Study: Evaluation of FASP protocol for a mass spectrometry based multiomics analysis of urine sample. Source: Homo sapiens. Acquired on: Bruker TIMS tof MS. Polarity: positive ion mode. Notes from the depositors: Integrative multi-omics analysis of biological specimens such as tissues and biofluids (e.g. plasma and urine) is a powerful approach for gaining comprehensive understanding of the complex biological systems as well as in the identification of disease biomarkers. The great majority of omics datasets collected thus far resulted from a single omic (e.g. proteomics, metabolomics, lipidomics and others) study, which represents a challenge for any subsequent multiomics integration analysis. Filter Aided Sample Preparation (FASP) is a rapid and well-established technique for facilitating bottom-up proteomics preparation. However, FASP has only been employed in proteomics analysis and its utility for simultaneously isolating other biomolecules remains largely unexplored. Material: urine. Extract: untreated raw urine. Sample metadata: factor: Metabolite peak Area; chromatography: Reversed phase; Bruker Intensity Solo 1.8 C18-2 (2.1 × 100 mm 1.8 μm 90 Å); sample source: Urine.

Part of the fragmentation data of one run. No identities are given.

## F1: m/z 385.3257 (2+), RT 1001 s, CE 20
44.048 : 36%,
45.033 : 29%,
61.038 : 29%,
92.972 : 6%,
116.990 : 27%,
135.078 : 38%,
177.160 : 16%,
184.071 : 100%,
185.078 : 16%,
250.255 : 20%,
251.252 : 11%,
264.264 : 40%,
311.179 : 26%,
340.349 : 21%

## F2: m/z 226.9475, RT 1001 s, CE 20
46.330 : 41%,
47.354 : 41%,
48.097 : 41%,
59.351 : 41%,
60.746 : 41%,
68.056 : 41%,
71.051 : 41%,
78.373 : 41%,
88.740 : 41%,
120.908 : 41%,
140.381 : 41%,
145.815 : 41%,
156.680 : 41%,
169.984 : 100%

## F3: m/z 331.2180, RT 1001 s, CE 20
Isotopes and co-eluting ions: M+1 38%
43.022 : 11%,
43.059 : 43%,
57.069 : 100%,
68.996 : 11%,
70.981 : 11%,
78.953 : 46%,
82.949 : 11%,
91.920 : 11%,
142.906 : 11%,
169.823 : 11%,
179.104 : 68%,
188.839 : 11%,
261.218 : 44%,
304.679 : 11%

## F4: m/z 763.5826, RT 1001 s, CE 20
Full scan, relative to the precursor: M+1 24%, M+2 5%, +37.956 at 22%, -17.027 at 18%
124.998 : 6%,
184.070 : 100%,
185.074 : 21%,
186.075 : 5%,
761.577 : 59%

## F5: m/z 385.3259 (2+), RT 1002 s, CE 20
42.034 : 50%,
45.032 : 54%,
61.083 : 34%,
67.041 : 19%,
71.084 : 34%,
104.104 : 34%,
121.062 : 39%,
124.997 : 35%,
126.001 : 30%,
166.059 : 43%,
184.070 : 100%,
264.263 : 24%,
289.906 : 30%,
446.314 : 32%

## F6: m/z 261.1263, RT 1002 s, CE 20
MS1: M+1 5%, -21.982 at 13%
62.053 : 2%,
83.032 : 2%,
127.070 : 2%,
160.874 : 2%,
174.870 : 2%,
181.919 : 2%,
261.127 : 100%

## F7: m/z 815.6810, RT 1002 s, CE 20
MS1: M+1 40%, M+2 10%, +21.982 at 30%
124.998 : 5%,
146.980 : 3%,
166.062 : 2%,
184.070 : 100%,
185.073 : 8%,
780.541 : 2%,
782.557 : 3%,
813.608 : 3%,
813.670 : 18%,
815.681 : 8%

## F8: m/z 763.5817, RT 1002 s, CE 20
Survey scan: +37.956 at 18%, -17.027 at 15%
105.108 : 2%,
124.998 : 10%,
167.058 : 2%,
184.070 : 100%,
185.074 : 25%,
186.074 : 7%,
761.575 : 51%,
763.587 : 2%

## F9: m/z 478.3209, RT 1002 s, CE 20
41.948 : 17%,
46.873 : 17%,
61.656 : 17%,
65.965 : 17%,
68.897 : 17%,
70.235 : 17%,
80.022 : 94%,
80.977 : 17%,
82.940 : 17%,
95.784 : 17%,
97.835 : 17%,
114.807 : 17%,
417.289 : 100%,
418.194 : 55%

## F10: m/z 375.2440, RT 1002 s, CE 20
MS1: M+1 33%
62.936 : 1%,
68.090 : 1%,
89.989 : 1%,
188.127 : 1%,
215.194 : 1%,
231.096 : 1%,
236.239 : 7%,
238.922 : 1%,
255.074 : 1%,
296.116 : 6%,
303.150 : 3%,
375.245 : 100%

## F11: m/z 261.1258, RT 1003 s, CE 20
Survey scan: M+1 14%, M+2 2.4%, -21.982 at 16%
47.923 : 8%,
62.054 : 8%,
93.917 : 8%,
96.003 : 8%,
99.951 : 8%,
142.074 : 24%,
158.072 : 8%,
163.903 : 8%,
166.071 : 9%,
170.898 : 8%,
227.175 : 8%,
261.125 : 100%

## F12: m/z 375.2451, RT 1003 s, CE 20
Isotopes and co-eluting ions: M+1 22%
87.865 : 1%,
151.951 : 1%,
166.870 : 1%,
188.068 : 5%,
189.068 : 1%,
204.207 : 1%,
211.034 : 5%,
214.098 : 1%,
248.094 : 4%,
250.113 : 2%,
296.123 : 2%,
297.111 : 3%,
338.333 : 1%,
375.245 : 100%

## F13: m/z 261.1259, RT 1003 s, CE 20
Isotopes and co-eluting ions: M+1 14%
169.111 : 23%,
185.166 : 23%,
196.095 : 23%,
232.906 : 23%,
252.935 : 23%,
261.124 : 100%

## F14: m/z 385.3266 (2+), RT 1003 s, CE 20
41.038 : 46%,
43.811 : 7%,
46.283 : 7%,
48.193 : 8%,
55.054 : 45%,
69.069 : 32%,
85.100 : 14%,
97.100 : 28%,
124.999 : 33%,
184.071 : 100%,
185.074 : 33%,
236.239 : 33%,
264.268 : 51%,
265.268 : 38%

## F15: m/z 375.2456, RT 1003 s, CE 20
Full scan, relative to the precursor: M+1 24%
44.048 : 11%,
55.990 : 7%,
88.907 : 1%,
112.967 : 5%,
158.961 : 4%,
172.030 : 8%,
184.070 : 5%,
211.940 : 7%,
249.130 : 6%,
264.263 : 4%,
296.128 : 6%,
297.124 : 3%,
354.846 : 3%,
375.245 : 100%

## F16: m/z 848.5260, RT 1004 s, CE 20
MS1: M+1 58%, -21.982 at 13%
146.982 : 55%,
575.498 : 27%,
577.513 : 29%,
597.476 : 53%,
599.487 : 35%,
721.469 : 51%,
722.468 : 43%,
723.483 : 21%,
724.483 : 25%,
780.540 : 100%,
781.544 : 70%,
782.550 : 75%,
783.561 : 26%,
848.528 : 56%

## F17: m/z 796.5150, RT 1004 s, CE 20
146.979 : 70%,
162.953 : 16%,
184.070 : 100%,
185.076 : 10%,
597.473 : 17%,
599.490 : 14%,
625.508 : 15%,
723.479 : 11%,
758.552 : 12%,
780.541 : 17%,
781.542 : 13%,
782.554 : 31%,
783.558 : 18%,
796.513 : 34%

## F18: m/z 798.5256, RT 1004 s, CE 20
40.961 : 4%,
146.979 : 7%,
162.954 : 7%,
184.070 : 100%,
185.075 : 4%,
500.305 : 3%,
626.516 : 4%,
628.525 : 4%,
655.427 : 4%,
781.535 : 4%,
782.556 : 4%,
784.561 : 4%,
796.509 : 13%,
798.529 : 8%

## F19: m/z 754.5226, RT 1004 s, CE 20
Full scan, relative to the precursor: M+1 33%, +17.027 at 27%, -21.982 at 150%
86.097 : 5%,
146.980 : 2%,
181.025 : 2%,
184.070 : 100%,
184.092 : 3%,
221.226 : 3%,
369.340 : 3%,
481.413 : 3%,
573.473 : 2%,
598.476 : 3%,
674.524 : 3%,
694.500 : 4%,
704.973 : 3%,
754.526 : 6%

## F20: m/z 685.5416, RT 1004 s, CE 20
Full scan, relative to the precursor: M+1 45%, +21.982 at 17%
121.095 : 9%,
147.116 : 7%,
184.072 : 9%,
232.173 : 13%,
233.073 : 8%,
317.199 : 50%,
317.215 : 11%,
318.212 : 5%,
319.219 : 8%,
465.227 : 9%,
556.995 : 8%,
667.415 : 8%,
668.542 : 5%,
685.542 : 100%

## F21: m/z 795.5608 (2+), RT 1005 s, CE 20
86.094 : 15%,
146.979 : 23%,
184.070 : 100%,
626.574 : 11%,
627.518 : 10%,
747.480 : 10%,
780.540 : 36%,
781.541 : 18%,
782.550 : 44%,
797.513 : 10%,
806.555 : 13%,
808.569 : 34%,
809.573 : 22%,
832.569 : 16%

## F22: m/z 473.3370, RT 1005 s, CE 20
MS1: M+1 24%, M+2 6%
74.969 : 2%,
82.087 : 2%,
98.112 : 2%,
117.870 : 2%,
129.012 : 2%,
141.952 : 2%,
194.244 : 2%,
196.148 : 2%,
199.946 : 4%,
226.863 : 2%,
253.753 : 2%,
287.192 : 6%,
419.285 : 12%,
473.336 : 100%

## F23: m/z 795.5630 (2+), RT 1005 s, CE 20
146.979 : 50%,
184.070 : 100%,
599.492 : 12%,
625.500 : 14%,
780.539 : 33%,
781.542 : 11%,
782.556 : 29%,
783.555 : 12%,
797.517 : 14%,
798.524 : 19%,
806.553 : 12%,
807.553 : 14%,
808.574 : 12%,
810.583 : 13%

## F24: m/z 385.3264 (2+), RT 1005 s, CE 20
43.773 : 13%,
60.083 : 85%,
72.081 : 14%,
86.105 : 77%,
184.070 : 49%,
184.089 : 25%,
197.045 : 14%,
236.235 : 38%,
248.235 : 71%,
262.249 : 100%,
264.269 : 74%,
368.379 : 30%,
387.158 : 29%,
387.290 : 33%

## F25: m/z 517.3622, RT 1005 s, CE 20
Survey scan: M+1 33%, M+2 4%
63.913 : 3%,
98.046 : 3%,
128.138 : 13%,
138.988 : 3%,
155.047 : 3%,
184.066 : 16%,
188.983 : 14%,
265.255 : 3%,
283.262 : 17%,
327.949 : 3%,
335.259 : 3%,
388.289 : 15%,
515.322 : 18%,
517.363 : 100%

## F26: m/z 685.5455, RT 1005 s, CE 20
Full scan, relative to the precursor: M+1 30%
99.027 : 5%,
146.979 : 25%,
175.963 : 5%,
211.169 : 5%,
310.133 : 24%,
317.204 : 88%,
317.226 : 16%,
319.220 : 18%,
363.248 : 12%,
367.985 : 29%,
469.920 : 15%,
576.035 : 15%,
609.574 : 13%,
685.541 : 100%

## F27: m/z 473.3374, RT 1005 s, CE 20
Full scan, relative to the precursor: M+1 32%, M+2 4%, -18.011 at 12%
59.048 : 2%,
206.798 : 2%,
218.072 : 2%,
219.956 : 2%,
223.067 : 2%,
238.970 : 2%,
309.209 : 6%,
324.025 : 2%,
325.081 : 2%,
338.230 : 2%,
356.317 : 2%,
375.345 : 2%,
393.133 : 2%,
473.338 : 100%

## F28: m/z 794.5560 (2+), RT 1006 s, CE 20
146.980 : 68%,
184.070 : 100%,
185.074 : 13%,
597.471 : 24%,
599.494 : 13%,
626.513 : 16%,
780.540 : 51%,
782.553 : 38%,
783.556 : 22%,
792.570 : 20%,
796.515 : 24%,
806.558 : 16%,
808.566 : 47%,
810.588 : 14%

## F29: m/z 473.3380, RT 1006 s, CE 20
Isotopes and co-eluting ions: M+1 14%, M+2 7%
130.933 : 2%,
198.874 : 2%,
201.846 : 2%,
221.221 : 2%,
260.124 : 2%,
265.224 : 2%,
266.798 : 2%,
271.854 : 2%,
282.149 : 2%,
311.288 : 5%,
333.994 : 2%,
381.755 : 2%,
413.263 : 10%,
473.339 : 100%

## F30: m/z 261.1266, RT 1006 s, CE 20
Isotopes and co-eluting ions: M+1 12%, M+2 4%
42.692 : 9%,
56.622 : 9%,
76.157 : 9%,
76.564 : 9%,
77.510 : 9%,
80.971 : 9%,
91.570 : 9%,
91.665 : 9%,
94.339 : 9%,
130.329 : 9%,
149.385 : 9%,
177.595 : 9%,
193.712 : 9%,
261.126 : 100%

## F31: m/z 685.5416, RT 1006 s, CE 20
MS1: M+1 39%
45.933 : 4%,
83.905 : 4%,
94.983 : 4%,
113.114 : 4%,
120.096 : 21%,
165.915 : 19%,
242.169 : 24%,
249.026 : 5%,
317.206 : 55%,
319.218 : 17%,
456.302 : 10%,
569.311 : 18%,
683.416 : 15%,
685.546 : 100%

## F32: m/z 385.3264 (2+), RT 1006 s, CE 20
43.053 : 23%,
44.049 : 39%,
45.036 : 25%,
57.069 : 24%,
69.069 : 24%,
124.118 : 27%,
124.997 : 25%,
184.071 : 100%,
208.203 : 19%,
236.232 : 19%,
239.113 : 26%,
264.265 : 32%,
337.162 : 21%,
368.387 : 20%

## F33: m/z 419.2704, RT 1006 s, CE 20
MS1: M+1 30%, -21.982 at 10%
43.003 : 1%,
83.084 : 6%,
106.994 : 1%,
148.925 : 7%,
149.831 : 1%,
150.022 : 7%,
155.065 : 4%,
192.976 : 5%,
285.121 : 4%,
303.210 : 5%,
305.225 : 5%,
334.166 : 4%,
400.318 : 3%,
419.272 : 100%

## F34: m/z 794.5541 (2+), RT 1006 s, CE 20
146.979 : 35%,
184.070 : 100%,
577.510 : 10%,
780.535 : 28%,
781.541 : 14%,
782.557 : 36%,
783.558 : 19%,
796.507 : 18%,
796.608 : 15%,
797.525 : 12%,
804.534 : 11%,
808.568 : 26%,
809.567 : 17%,
810.577 : 10%

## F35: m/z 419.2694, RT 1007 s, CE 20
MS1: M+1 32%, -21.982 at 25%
69.069 : 4%,
96.024 : 1%,
115.156 : 1%,
180.043 : 6%,
184.074 : 7%,
184.984 : 5%,
185.793 : 1%,
197.008 : 4%,
211.129 : 6%,
226.794 : 1%,
337.165 : 5%,
410.753 : 1%,
419.271 : 100%

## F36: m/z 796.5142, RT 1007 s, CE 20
72.080 : 8%,
146.979 : 97%,
184.070 : 100%,
575.495 : 8%,
577.508 : 15%,
597.478 : 10%,
598.483 : 11%,
626.574 : 9%,
780.541 : 37%,
781.542 : 39%,
782.550 : 39%,
783.559 : 14%,
794.554 : 12%,
796.516 : 26%

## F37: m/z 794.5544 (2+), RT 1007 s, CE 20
146.979 : 62%,
184.070 : 100%,
597.476 : 23%,
780.539 : 46%,
781.544 : 38%,
782.552 : 50%,
783.551 : 26%,
796.522 : 18%,
796.569 : 16%,
796.607 : 17%,
806.558 : 23%,
807.559 : 19%,
808.569 : 37%,
810.581 : 27%

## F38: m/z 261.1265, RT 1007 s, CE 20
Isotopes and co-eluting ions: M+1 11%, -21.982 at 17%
50.917 : 4%,
54.933 : 5%,
98.049 : 4%,
99.921 : 4%,
160.054 : 4%,
209.956 : 4%,
256.004 : 4%,
261.126 : 100%

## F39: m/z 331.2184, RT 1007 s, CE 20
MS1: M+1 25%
43.053 : 37%,
75.880 : 10%,
77.093 : 10%,
93.859 : 10%,
133.115 : 10%,
174.967 : 10%,
193.148 : 10%,
203.101 : 39%,
216.871 : 10%,
220.929 : 10%,
221.745 : 10%,
312.157 : 35%,
313.171 : 40%,
331.219 : 100%

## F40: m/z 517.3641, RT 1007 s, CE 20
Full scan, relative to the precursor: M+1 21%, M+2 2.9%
78.947 : 5%,
82.966 : 5%,
89.116 : 5%,
100.890 : 5%,
135.047 : 28%,
136.065 : 5%,
181.021 : 5%,
200.780 : 5%,
240.084 : 5%,
270.970 : 22%,
290.872 : 21%,
376.287 : 20%,
406.330 : 14%,
517.364 : 100%

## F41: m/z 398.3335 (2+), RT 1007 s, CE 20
43.054 : 21%,
45.034 : 29%,
57.069 : 14%,
69.070 : 18%,
71.084 : 19%,
73.027 : 12%,
124.998 : 12%,
184.071 : 100%,
262.253 : 21%,
263.251 : 16%,
264.265 : 24%,
265.268 : 18%,
291.229 : 12%,
338.337 : 17%

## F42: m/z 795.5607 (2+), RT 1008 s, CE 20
146.979 : 41%,
184.070 : 100%,
185.074 : 15%,
577.510 : 18%,
760.571 : 17%,
780.537 : 44%,
781.545 : 20%,
782.553 : 35%,
783.554 : 23%,
798.524 : 17%,
808.566 : 25%,
809.579 : 15%,
809.639 : 20%,
810.584 : 23%

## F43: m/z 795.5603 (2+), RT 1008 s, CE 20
146.980 : 59%,
184.070 : 100%,
625.506 : 14%,
758.554 : 14%,
760.572 : 13%,
780.538 : 23%,
781.545 : 17%,
782.552 : 24%,
783.561 : 13%,
784.557 : 9%,
797.516 : 8%,
798.527 : 7%,
808.569 : 24%,
809.573 : 21%

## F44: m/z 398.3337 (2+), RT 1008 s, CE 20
46.065 : 49%,
53.001 : 58%,
55.053 : 62%,
57.070 : 42%,
57.076 : 40%,
69.068 : 66%,
69.982 : 42%,
71.084 : 100%,
110.096 : 35%,
121.104 : 37%,
184.071 : 90%,
262.253 : 50%,
263.256 : 34%,
321.126 : 40%

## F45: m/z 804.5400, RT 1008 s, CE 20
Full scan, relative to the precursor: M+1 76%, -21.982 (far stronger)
146.979 : 67%,
184.070 : 100%,
185.073 : 15%,
269.224 : 12%,
597.471 : 15%,
623.495 : 17%,
624.549 : 11%,
649.507 : 13%,
747.481 : 36%,
780.539 : 23%,
782.554 : 22%,
783.563 : 21%,
802.684 : 12%,
804.538 : 62%

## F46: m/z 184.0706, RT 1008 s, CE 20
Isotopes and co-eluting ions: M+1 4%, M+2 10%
45.803 : 100%,
65.998 : 100%,
75.500 : 100%,
78.536 : 100%,
92.545 : 100%,
105.578 : 100%,
117.633 : 100%,
118.431 : 100%,
127.691 : 100%,
130.778 : 100%,
134.474 : 100%,
145.450 : 100%,
145.870 : 100%,
153.326 : 100%

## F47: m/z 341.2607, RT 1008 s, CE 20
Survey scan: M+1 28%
53.077 : 10%,
90.040 : 10%,
141.011 : 10%,
158.970 : 64%,
187.008 : 10%,
196.135 : 10%,
242.178 : 10%,
295.037 : 10%,
295.178 : 41%,
316.392 : 10%,
341.259 : 100%

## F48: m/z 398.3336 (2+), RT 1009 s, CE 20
41.038 : 53%,
43.054 : 32%,
45.032 : 69%,
46.065 : 21%,
55.054 : 31%,
61.039 : 44%,
71.085 : 37%,
127.109 : 21%,
153.171 : 20%,
184.071 : 100%,
264.266 : 29%,
265.271 : 27%,
364.239 : 24%,
400.311 : 19%

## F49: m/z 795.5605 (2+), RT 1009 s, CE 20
86.095 : 19%,
146.979 : 100%,
184.070 : 92%,
575.491 : 27%,
626.573 : 24%,
780.543 : 54%,
781.544 : 20%,
782.551 : 45%,
783.561 : 18%,
797.613 : 17%,
798.525 : 18%,
808.568 : 52%,
809.571 : 28%,
811.585 : 22%

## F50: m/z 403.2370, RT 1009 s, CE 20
43.017 : 30%,
66.046 : 4%,
123.040 : 20%,
127.961 : 4%,
134.170 : 4%,
184.071 : 28%,
185.079 : 13%,
231.079 : 11%,
234.089 : 16%,
243.307 : 4%,
259.151 : 34%,
260.234 : 16%,
288.265 : 17%,
403.239 : 100%

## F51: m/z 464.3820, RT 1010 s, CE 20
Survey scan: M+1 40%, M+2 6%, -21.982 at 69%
92.938 : 1%,
206.784 : 1%,
234.952 : 1%,
239.007 : 1%,
269.741 : 1%,
281.099 : 5%,
281.959 : 1%,
291.310 : 1%,
339.129 : 4%,
387.073 : 5%,
405.226 : 3%,
407.761 : 4%,
448.309 : 3%,
464.383 : 100%

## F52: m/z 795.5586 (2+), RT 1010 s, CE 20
146.979 : 81%,
184.069 : 100%,
575.497 : 17%,
597.475 : 28%,
780.537 : 24%,
781.541 : 19%,
782.555 : 44%,
783.556 : 25%,
798.527 : 18%,
806.555 : 15%,
808.572 : 42%,
809.577 : 20%,
810.581 : 13%,
811.584 : 17%

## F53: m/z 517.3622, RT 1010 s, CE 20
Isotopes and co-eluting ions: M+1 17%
47.000 : 5%,
95.035 : 5%,
124.868 : 5%,
214.036 : 5%,
214.874 : 5%,
231.022 : 5%,
240.041 : 5%,
263.147 : 6%,
322.327 : 5%,
337.092 : 5%,
374.931 : 5%,
376.296 : 5%,
490.231 : 5%,
517.363 : 100%

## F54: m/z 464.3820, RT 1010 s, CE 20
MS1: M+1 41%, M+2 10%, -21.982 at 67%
91.102 : 1%,
92.113 : 1%,
99.098 : 1%,
161.094 : 4%,
180.822 : 1%,
193.971 : 1%,
214.020 : 1%,
270.973 : 5%,
332.938 : 1%,
357.151 : 3%,
365.094 : 2%,
387.075 : 14%,
405.083 : 5%,
464.381 : 100%

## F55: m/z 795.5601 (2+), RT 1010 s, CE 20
184.070 : 100%,
575.491 : 10%,
597.474 : 12%,
603.529 : 11%,
626.510 : 11%,
760.576 : 11%,
780.534 : 47%,
782.554 : 26%,
783.559 : 13%,
797.516 : 13%,
806.552 : 12%,
808.568 : 25%,
809.639 : 13%,
832.563 : 15%

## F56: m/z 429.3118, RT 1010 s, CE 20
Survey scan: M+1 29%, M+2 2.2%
43.054 : 8%,
54.932 : 2%,
90.978 : 6%,
122.112 : 2%,
124.955 : 2%,
125.000 : 10%,
126.002 : 2%,
152.993 : 7%,
156.177 : 2%,
286.312 : 4%,
349.232 : 5%,
357.188 : 5%,
410.431 : 3%,
429.311 : 100%

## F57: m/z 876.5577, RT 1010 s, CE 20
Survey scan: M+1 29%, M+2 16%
146.980 : 88%,
184.064 : 49%,
599.494 : 46%,
625.511 : 100%,
626.519 : 47%,
749.499 : 60%,
750.492 : 39%,
761.584 : 38%,
788.522 : 50%,
808.574 : 48%,
809.576 : 60%,
809.626 : 52%,
848.525 : 43%,
876.561 : 50%

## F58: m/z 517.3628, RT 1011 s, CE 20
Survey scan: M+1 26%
71.034 : 3%,
153.069 : 3%,
154.090 : 3%,
221.263 : 3%,
228.233 : 3%,
246.720 : 3%,
254.051 : 3%,
328.337 : 3%,
329.183 : 15%,
352.719 : 3%,
355.363 : 3%,
368.905 : 3%,
370.132 : 3%,
517.364 : 100%

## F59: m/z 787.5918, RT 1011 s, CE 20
86.095 : 2%,
124.997 : 4%,
184.071 : 100%,
185.073 : 7%,
785.576 : 4%,
787.591 : 9%

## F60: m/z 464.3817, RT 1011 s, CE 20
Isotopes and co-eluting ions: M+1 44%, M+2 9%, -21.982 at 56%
56.927 : 1%,
57.076 : 6%,
71.085 : 4%,
74.015 : 1%,
136.046 : 5%,
142.057 : 5%,
268.848 : 1%,
293.281 : 4%,
321.224 : 3%,
385.283 : 3%,
387.075 : 11%,
387.177 : 2%,
447.378 : 2%,
464.383 : 100%

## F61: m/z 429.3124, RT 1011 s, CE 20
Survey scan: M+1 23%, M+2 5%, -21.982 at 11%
65.985 : 2%,
66.072 : 2%,
70.950 : 2%,
75.952 : 2%,
126.964 : 2%,
149.017 : 6%,
158.020 : 7%,
158.832 : 2%,
176.994 : 7%,
183.010 : 2%,
213.133 : 7%,
248.100 : 4%,
321.202 : 7%,
429.312 : 100%

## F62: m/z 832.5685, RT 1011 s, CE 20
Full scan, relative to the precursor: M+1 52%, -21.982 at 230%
123.115 : 11%,
125.002 : 11%,
146.980 : 29%,
184.070 : 15%,
551.220 : 11%,
628.523 : 24%,
648.565 : 14%,
649.505 : 29%,
650.511 : 15%,
650.569 : 17%,
651.517 : 11%,
652.592 : 27%,
776.583 : 14%,
832.570 : 100%

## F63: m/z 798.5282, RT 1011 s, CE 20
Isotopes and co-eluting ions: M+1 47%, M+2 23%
71.075 : 5%,
124.999 : 12%,
146.979 : 14%,
164.953 : 4%,
184.070 : 100%,
185.074 : 11%,
740.465 : 4%,
758.552 : 5%,
781.537 : 4%,
782.552 : 5%,
783.561 : 7%,
796.505 : 12%,
796.561 : 7%,
798.528 : 32%

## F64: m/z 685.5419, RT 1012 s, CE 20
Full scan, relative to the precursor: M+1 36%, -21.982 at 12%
111.038 : 6%,
169.987 : 6%,
180.096 : 6%,
228.960 : 6%,
317.204 : 100%,
317.253 : 35%,
318.208 : 80%,
319.206 : 9%,
319.239 : 23%,
369.345 : 48%,
405.216 : 19%,
459.275 : 13%,
626.491 : 14%,
685.542 : 77%

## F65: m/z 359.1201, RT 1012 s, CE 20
57.068 : 46%,
59.990 : 100%,
61.039 : 43%,
97.062 : 27%,
172.114 : 23%,
184.070 : 18%,
221.149 : 15%,
247.151 : 22%,
273.162 : 22%,
283.207 : 13%,
284.212 : 22%,
313.258 : 18%,
340.300 : 17%,
359.122 : 32%

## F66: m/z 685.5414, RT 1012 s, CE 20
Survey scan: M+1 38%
47.918 : 2%,
57.964 : 2%,
83.940 : 2%,
106.147 : 2%,
116.089 : 2%,
317.203 : 21%,
318.209 : 5%,
318.362 : 2%,
459.272 : 4%,
462.391 : 9%,
499.897 : 6%,
500.304 : 6%,
511.206 : 10%,
685.544 : 100%

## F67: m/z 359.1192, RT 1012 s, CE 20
44.012 : 60%,
57.071 : 50%,
59.988 : 100%,
131.798 : 17%,
186.991 : 60%,
243.069 : 55%,
259.192 : 78%,
265.268 : 82%,
283.201 : 53%,
340.259 : 53%,
359.122 : 63%

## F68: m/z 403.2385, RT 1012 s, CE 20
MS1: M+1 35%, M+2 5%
41.038 : 32%,
93.874 : 4%,
124.998 : 25%,
129.986 : 10%,
184.071 : 12%,
185.076 : 12%,
228.906 : 13%,
263.254 : 30%,
265.951 : 22%,
283.259 : 17%,
289.084 : 24%,
323.701 : 7%,
374.311 : 27%,
403.239 : 100%

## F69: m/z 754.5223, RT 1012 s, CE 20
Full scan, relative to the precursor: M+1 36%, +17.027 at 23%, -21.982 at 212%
57.069 : 3%,
124.998 : 15%,
146.979 : 6%,
184.070 : 100%,
185.077 : 4%,
481.745 : 3%,
573.472 : 2%,
574.483 : 3%,
687.567 : 3%,
725.539 : 5%,
745.428 : 3%,
752.509 : 3%,
752.997 : 2%,
754.525 : 10%

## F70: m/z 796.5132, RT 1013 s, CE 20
95.083 : 8%,
146.980 : 39%,
162.953 : 21%,
184.070 : 100%,
185.072 : 12%,
577.509 : 11%,
597.474 : 7%,
599.492 : 8%,
758.558 : 13%,
760.561 : 10%,
780.541 : 34%,
782.554 : 25%,
783.557 : 15%,
796.521 : 21%

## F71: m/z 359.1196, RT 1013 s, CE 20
43.088 : 6%,
57.068 : 51%,
59.990 : 100%,
88.019 : 52%,
116.052 : 28%,
117.181 : 7%,
146.479 : 10%,
211.096 : 23%,
243.069 : 16%,
268.094 : 31%,
272.873 : 13%,
297.296 : 29%,
359.118 : 32%

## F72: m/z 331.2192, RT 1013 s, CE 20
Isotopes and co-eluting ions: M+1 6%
45.028 : 13%,
55.900 : 13%,
57.899 : 13%,
91.058 : 75%,
125.001 : 64%,
219.132 : 13%,
290.260 : 21%,
290.918 : 13%,
331.219 : 100%

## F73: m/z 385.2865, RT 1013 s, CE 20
69.068 : 5%,
104.111 : 6%,
127.072 : 6%,
184.068 : 14%,
185.072 : 5%,
186.075 : 4%,
186.093 : 2%,
191.087 : 7%,
250.240 : 11%,
262.248 : 9%,
263.276 : 5%,
264.263 : 10%,
340.352 : 5%,
385.288 : 100%

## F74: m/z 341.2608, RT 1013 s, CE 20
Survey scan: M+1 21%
41.001 : 2%,
44.025 : 2%,
51.918 : 2%,
57.014 : 2%,
69.066 : 12%,
79.903 : 2%,
86.038 : 2%,
104.988 : 2%,
142.869 : 2%,
197.083 : 2%,
205.849 : 2%,
244.232 : 2%,
293.306 : 2%,
341.262 : 100%

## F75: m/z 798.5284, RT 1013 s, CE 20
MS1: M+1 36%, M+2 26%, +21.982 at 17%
60.080 : 5%,
124.997 : 4%,
146.978 : 17%,
184.070 : 100%,
185.074 : 8%,
198.970 : 4%,
705.619 : 4%,
758.553 : 7%,
760.573 : 7%,
782.557 : 6%,
783.571 : 5%,
796.518 : 6%,
796.611 : 6%,
798.525 : 11%

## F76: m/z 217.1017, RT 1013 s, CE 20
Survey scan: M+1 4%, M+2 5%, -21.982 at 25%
44.065 : 12%,
55.053 : 46%,
58.002 : 12%,
71.053 : 12%,
112.979 : 12%,
114.017 : 14%,
156.169 : 23%,
217.100 : 100%

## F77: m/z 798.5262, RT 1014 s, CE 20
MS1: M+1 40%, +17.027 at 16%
86.095 : 10%,
124.997 : 9%,
146.978 : 12%,
162.951 : 7%,
184.071 : 100%,
191.033 : 6%,
760.570 : 10%,
781.542 : 6%,
782.555 : 11%,
783.564 : 6%,
784.564 : 7%,
796.516 : 16%,
796.603 : 6%,
798.529 : 22%

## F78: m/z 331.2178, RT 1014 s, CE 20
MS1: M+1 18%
91.918 : 14%,
108.990 : 14%,
136.116 : 82%,
166.927 : 14%,
172.005 : 14%,
189.877 : 14%,
275.181 : 14%,
295.815 : 14%,
302.352 : 14%,
331.218 : 100%

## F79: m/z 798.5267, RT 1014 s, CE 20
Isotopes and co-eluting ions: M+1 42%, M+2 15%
86.095 : 5%,
124.999 : 6%,
162.958 : 8%,
184.070 : 100%,
597.476 : 8%,
627.582 : 11%,
761.567 : 6%,
780.536 : 6%,
782.556 : 8%,
783.542 : 6%,
784.564 : 5%,
796.513 : 27%,
796.593 : 7%,
798.531 : 19%

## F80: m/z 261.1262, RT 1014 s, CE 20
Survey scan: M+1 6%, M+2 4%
143.076 : 11%,
155.200 : 11%,
192.154 : 11%,
195.159 : 11%,
220.971 : 11%,
241.939 : 11%,
251.737 : 11%,
258.080 : 11%,
261.125 : 100%

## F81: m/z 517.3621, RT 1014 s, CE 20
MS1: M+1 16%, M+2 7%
68.965 : 3%,
117.090 : 8%,
122.965 : 3%,
184.830 : 3%,
192.016 : 9%,
251.067 : 10%,
254.894 : 3%,
335.391 : 3%,
378.904 : 3%,
391.760 : 3%,
393.407 : 3%,
397.809 : 3%,
451.151 : 5%,
517.365 : 100%

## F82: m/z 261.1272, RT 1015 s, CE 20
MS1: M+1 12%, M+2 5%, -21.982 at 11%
62.901 : 4%,
79.017 : 4%,
105.141 : 4%,
115.862 : 10%,
116.072 : 4%,
175.182 : 4%,
180.062 : 4%,
204.768 : 4%,
219.057 : 4%,
226.262 : 4%,
251.996 : 4%,
261.126 : 100%

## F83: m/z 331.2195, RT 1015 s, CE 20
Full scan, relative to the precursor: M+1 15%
50.908 : 7%,
55.053 : 43%,
65.064 : 7%,
74.890 : 7%,
85.912 : 7%,
149.891 : 7%,
191.836 : 7%,
219.877 : 7%,
267.975 : 7%,
270.839 : 7%,
282.197 : 7%,
309.986 : 7%,
331.218 : 100%

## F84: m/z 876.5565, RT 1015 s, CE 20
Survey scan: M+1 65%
146.978 : 100%,
184.072 : 47%,
185.072 : 40%,
598.531 : 36%,
603.528 : 61%,
625.499 : 45%,
647.472 : 49%,
781.426 : 37%,
808.566 : 52%,
809.568 : 62%,
809.641 : 44%,
836.630 : 38%,
874.148 : 38%,
876.550 : 47%

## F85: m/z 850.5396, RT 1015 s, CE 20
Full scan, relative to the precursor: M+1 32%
146.979 : 100%,
577.512 : 38%,
578.513 : 37%,
597.476 : 87%,
598.486 : 34%,
599.492 : 54%,
721.468 : 29%,
723.478 : 29%,
780.539 : 54%,
781.548 : 49%,
782.555 : 75%,
783.558 : 29%,
848.530 : 35%,
850.541 : 56%

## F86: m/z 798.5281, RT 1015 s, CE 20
125.130 : 6%,
146.978 : 10%,
162.954 : 8%,
184.070 : 100%,
185.074 : 11%,
360.114 : 5%,
578.512 : 7%,
759.556 : 6%,
760.565 : 7%,
780.541 : 7%,
782.552 : 16%,
783.555 : 15%,
796.516 : 18%,
798.530 : 16%

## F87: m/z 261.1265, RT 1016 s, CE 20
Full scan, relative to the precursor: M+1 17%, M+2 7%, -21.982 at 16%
41.954 : 5%,
77.082 : 5%,
85.054 : 5%,
116.988 : 5%,
195.814 : 5%,
200.082 : 5%,
227.227 : 5%,
261.125 : 100%

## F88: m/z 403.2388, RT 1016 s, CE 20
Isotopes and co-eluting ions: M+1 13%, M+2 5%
41.038 : 30%,
44.019 : 4%,
81.067 : 24%,
86.104 : 19%,
174.108 : 21%,
184.072 : 46%,
192.865 : 4%,
222.176 : 4%,
233.220 : 4%,
269.965 : 4%,
322.134 : 12%,
328.220 : 8%,
358.362 : 16%,
403.238 : 100%

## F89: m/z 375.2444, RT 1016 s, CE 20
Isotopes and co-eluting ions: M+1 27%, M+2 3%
47.046 : 1%,
54.969 : 1%,
56.939 : 1%,
59.923 : 1%,
101.054 : 1%,
150.164 : 1%,
156.916 : 1%,
166.071 : 1%,
188.871 : 1%,
213.912 : 1%,
254.927 : 5%,
264.264 : 4%,
296.120 : 5%,
375.245 : 100%

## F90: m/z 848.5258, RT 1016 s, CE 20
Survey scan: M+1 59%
146.979 : 100%,
575.498 : 19%,
576.498 : 28%,
577.513 : 19%,
597.474 : 44%,
598.479 : 27%,
599.487 : 28%,
723.481 : 22%,
724.485 : 15%,
780.539 : 37%,
781.546 : 18%,
782.552 : 46%,
783.564 : 17%,
848.525 : 27%

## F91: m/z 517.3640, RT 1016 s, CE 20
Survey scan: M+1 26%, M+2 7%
55.016 : 4%,
80.881 : 4%,
187.963 : 4%,
204.782 : 4%,
231.278 : 4%,
245.255 : 4%,
247.837 : 4%,
270.834 : 4%,
286.068 : 8%,
286.692 : 4%,
355.843 : 4%,
369.249 : 4%,
451.285 : 6%,
517.363 : 100%
